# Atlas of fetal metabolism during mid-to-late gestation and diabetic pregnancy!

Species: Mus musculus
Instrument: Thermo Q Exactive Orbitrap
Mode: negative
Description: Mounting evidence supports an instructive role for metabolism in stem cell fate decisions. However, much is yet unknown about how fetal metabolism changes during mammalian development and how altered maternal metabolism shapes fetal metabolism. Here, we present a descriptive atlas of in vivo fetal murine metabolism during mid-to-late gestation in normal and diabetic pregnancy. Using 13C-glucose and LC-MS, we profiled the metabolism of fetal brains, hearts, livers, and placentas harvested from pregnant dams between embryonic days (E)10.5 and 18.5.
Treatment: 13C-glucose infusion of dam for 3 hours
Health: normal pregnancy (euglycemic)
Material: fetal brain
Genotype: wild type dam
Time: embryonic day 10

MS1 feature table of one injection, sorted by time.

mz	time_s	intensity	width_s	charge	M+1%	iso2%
356.897	604	1.7e4	21	-	-	-
358.868	604	1.6e4	24	-	-	-
236.873	604	1.6e4	24	-	-	-
253.923	604	1.5e4	14	-	-	-
476.819	604	1.3e4	21	-	-	-
172.024	604	1.3e4	17	-	-	-
96.982	604	1.3e4	45	-	-	-
138.946	604	1.2e4	21	-	-	-
309.061	604	1.1e4	17	-	-	-
233.030	604	1.1e4	17	-	-	-
214.939	604	1.0e4	21	-	-	-
535.083	608	8.3e4	17	2	45	-
289.067	608	5.4e4	17	-	-	-
245.066	608	1.7e4	14	-	-	-
213.015	608	1.4e4	21	-	-	-
167.943	608	1.3e4	21	-	-	-
145.949	608	1.2e4	24	-	-	-
209.029	611	3.1e5	21	1	6	-
165.039	611	1.1e5	24	-	-	-
236.023	611	8.1e4	17	-	-	-
96.944	611	5.0e4	21	-	-	-
744.082	611	4.6e4	21	-	-	-
313.003	611	4.3e4	24	-	-	-
371.537	611	3.0e4	17	-	-	-
390.981	611	2.0e4	24	-	-	-
374.951	611	1.6e4	14	-	-	-
193.107	611	1.2e4	34	-	-	-
200.985	614	3.1e5	24	1	7	5
633.126	614	1.9e5	17	1	25	-
731.103	614	1.4e5	17	1	28	-
262.953	614	1.3e5	17	-	-	-
156.004	614	1.1e5	20	-	-	-
182.899	614	9.4e4	52	-	-	-
807.097	614	7.0e4	14	-	-	-
829.078	614	6.9e4	17	-	-	-
353.004	614	5.3e4	17	-	-	-
306.066	614	4.8e4	17	-	-	-
254.981	614	4.5e4	24	-	-	-
753.083	614	3.9e4	17	-	-	-
340.930	614	3.8e4	17	-	-	-
112.014	614	3.5e4	17	-	-	-
667.063	614	3.3e4	20	-	-	-
184.895	614	3.0e4	45	-	-	-
655.108	614	2.9e4	17	-	-	-
649.094	614	2.5e4	17	-	-	-
747.070	614	2.5e4	14	-	-	-
298.963	614	2.3e4	20	-	-	-
851.059	614	2.3e4	14	-	-	-
927.054	614	2.1e4	14	-	-	-
669.060	614	1.7e4	14	-	-	-
158.008	614	1.4e4	17	-	-	-
172.097	614	1.2e4	380	-	-	-
143.011	614	1.1e4	356	-	-	-
210.971	618	2.5e5	17	-	-	-
228.920	618	1.8e5	20	-	-	-
208.946	618	8.1e4	17	-	-	-
588.074	618	7.5e4	20	1	35	-
88.964	618	6.2e4	14	-	-	-
209.975	618	6.1e4	17	-	-	-
366.926	618	5.1e4	17	-	-	-
610.112	618	3.3e4	14	-	-	-
306.923	618	3.1e4	14	-	-	-
246.931	618	2.5e4	20	-	-	-
281.051	618	2.2e4	14	-	-	-
198.014	618	1.8e4	17	-	-	-
181.025	618	1.7e4	44	-	-	-
198.991	618	1.4e4	20	-	-	-
465.981	618	1.4e4	17	-	-	-
72.968	618	9.3e3	21	-	-	-
288.949	621	2.3e5	17	-	-	-
169.984	621	1.2e5	14	-	-	-
270.939	621	6.7e4	17	-	-	-
287.953	621	6.0e4	17	-	-	-
110.969	621	5.4e4	17	-	-	-
88.977	621	5.1e4	21	-	-	-
89.009	621	4.5e4	21	-	-	-
201.040	621	3.6e4	24	-	-	-
88.990	621	3.4e4	14	-	-	-
289.949	621	2.6e4	14	-	-	-
88.989	621	2.2e4	14	-	-	-
203.055	621	2.2e4	31	-	-	-
290.946	621	1.9e4	14	-	-	-
128.967	621	1.6e4	14	-	-	-
267.952	624	1.2e5	14	-	-	-
208.937	624	8.4e4	17	-	-	-
261.072	624	6.7e4	21	-	-	-
176.926	624	5.5e4	14	-	-	-
96.947	624	4.8e4	10	-	-	-
99.007	624	3.9e4	21	-	-	-
204.998	624	3.3e4	24	-	-	-
246.061	624	3.2e4	14	-	-	-
344.028	624	3.0e4	10	-	-	-
180.980	624	3.0e4	31	-	-	-
198.004	624	2.9e4	31	-	-	-
194.955	628	1.4e5	14	-	-	-
314.895	628	1.3e5	28	-	-	-
183.029	628	1.0e5	56	-	-	-
96.962	628	5.9e4	24	-	-	-
247.057	628	5.2e4	21	-	-	-
79.955	628	3.7e4	14	-	-	-
298.953	628	3.5e4	14	-	-	-
170.992	628	3.0e4	14	-	-	-
306.997	628	2.8e4	31	-	-	-
292.914	628	2.7e4	21	-	-	-
395.087	628	2.4e4	24	-	-	-
330.860	628	2.3e4	24	-	-	-
196.940	628	2.2e4	24	-	-	-
434.844	628	2.0e4	21	-	-	-
334.870	628	2.0e4	14	-	-	-
282.952	628	1.7e4	17	-	-	-
136.951	628	1.5e4	21	-	-	-
404.043	628	1.4e4	17	-	-	-
255.903	628	1.2e4	14	-	-	-
250.144	628	1.2e4	356	-	-	-
195.926	632	2.4e5	14	-	-	-
216.918	632	2.4e5	24	-	-	-
118.941	632	2.4e5	24	-	-	-
254.903	632	2.0e5	24	-	-	-
314.876	632	1.2e5	14	-	-	-
308.047	632	1.0e5	21	-	-	-
97.958	632	8.6e4	17	-	-	-
232.883	632	8.5e4	21	-	-	-
176.916	632	8.5e4	14	-	-	-
314.885	632	7.6e4	14	-	-	-
336.858	632	7.3e4	14	-	-	-
218.904	632	7.0e4	14	-	-	-
336.867	632	6.5e4	21	-	-	-
254.894	632	6.0e4	14	-	-	-
136.939	632	5.2e4	21	-	-	-
162.957	632	5.0e4	521	-	-	-
152.916	632	3.9e4	24	-	-	-
330.850	632	3.0e4	14	-	-	-
238.890	632	2.9e4	17	-	-	-
412.850	632	2.8e4	14	-	-	-
134.915	632	2.5e4	17	-	-	-
296.921	632	2.2e4	17	-	-	-
218.913	632	2.2e4	24	-	-	-
412.861	632	2.2e4	21	-	-	-
218.943	632	2.2e4	17	-	-	-
182.998	632	2.2e4	45	-	-	-
352.842	632	1.8e4	21	-	-	-
94.969	632	1.8e4	76	-	-	-
127.014	632	1.3e4	48	-	-	-
199.097	632	1.2e4	38	-	-	-
281.248	632	1.0e4	69	-	-	-
272.914	635	1.5e5	28	-	-	-
96.984	635	1.2e5	17	-	-	-
96.970	635	1.0e5	17	-	-	-
194.856	635	1.0e5	17	-	-	-
96.934	635	1.0e5	17	-	-	-
158.933	635	4.8e4	28	-	-	-
238.900	635	4.4e4	24	-	-	-
700.882	635	3.4e4	14	-	-	-
602.904	635	3.4e4	20	-	-	-
175.936	635	2.9e4	25	-	-	-
254.470	635	2.2e4	17	-	-	-
236.892	635	2.2e4	21	-	-	-
374.898	635	1.8e4	17	-	-	-
192.909	635	1.6e4	14	-	-	-
406.024	635	1.4e4	17	-	-	-
294.895	635	1.4e4	25	-	-	-
260.882	635	1.4e4	21	-	-	-
274.910	635	1.3e4	14	-	-	-
330.029	635	1.1e4	17	-	-	-
504.929	638	2.4e5	24	1	42	23
251.961	638	1.6e5	24	2	42	-
485.970	638	1.2e5	21	1	48	-
182.991	638	9.2e4	45	-	-	-
442.016	638	8.8e4	24	1	27	18
288.987	638	7.5e4	21	-	-	-
487.977	638	7.4e4	21	1	33	-
402.994	638	5.0e4	24	1	29	-
336.877	638	4.6e4	34	-	-	-
507.939	638	4.1e4	28	-	-	-
184.988	638	3.0e4	41	-	-	-
253.466	638	3.0e4	20	2	44	-
290.967	638	2.9e4	17	-	-	-
166.997	638	2.5e4	17	-	-	-
197.008	638	2.4e4	28	-	-	-
509.946	638	2.4e4	24	-	-	-
332.880	638	2.4e4	21	-	-	-
624.888	638	2.3e4	20	-	-	-
508.942	638	2.2e4	24	-	-	-
350.890	638	2.2e4	24	-	-	-
172.983	638	2.1e4	17	-	-	-
580.935	638	2.0e4	24	-	-	-
254.990	638	1.7e4	20	-	-	-
86.023	638	1.4e4	80	-	-	-
253.914	638	1.4e4	21	-	-	-
224.019	638	1.2e4	25	-	-	-
152.070	638	9.9e3	70	-	-	-
130.021	642	2.7e5	17	-	-	-
111.007	642	2.0e5	20	-	-	-
176.018	642	1.5e5	17	-	-	-
348.902	642	1.3e5	17	1	16	-
85.028	642	1.2e5	20	-	-	-
252.914	642	1.0e5	31	-	-	-
131.025	642	9.4e4	17	-	-	-
282.028	642	5.8e4	20	-	-	-
112.011	642	5.4e4	20	-	-	-
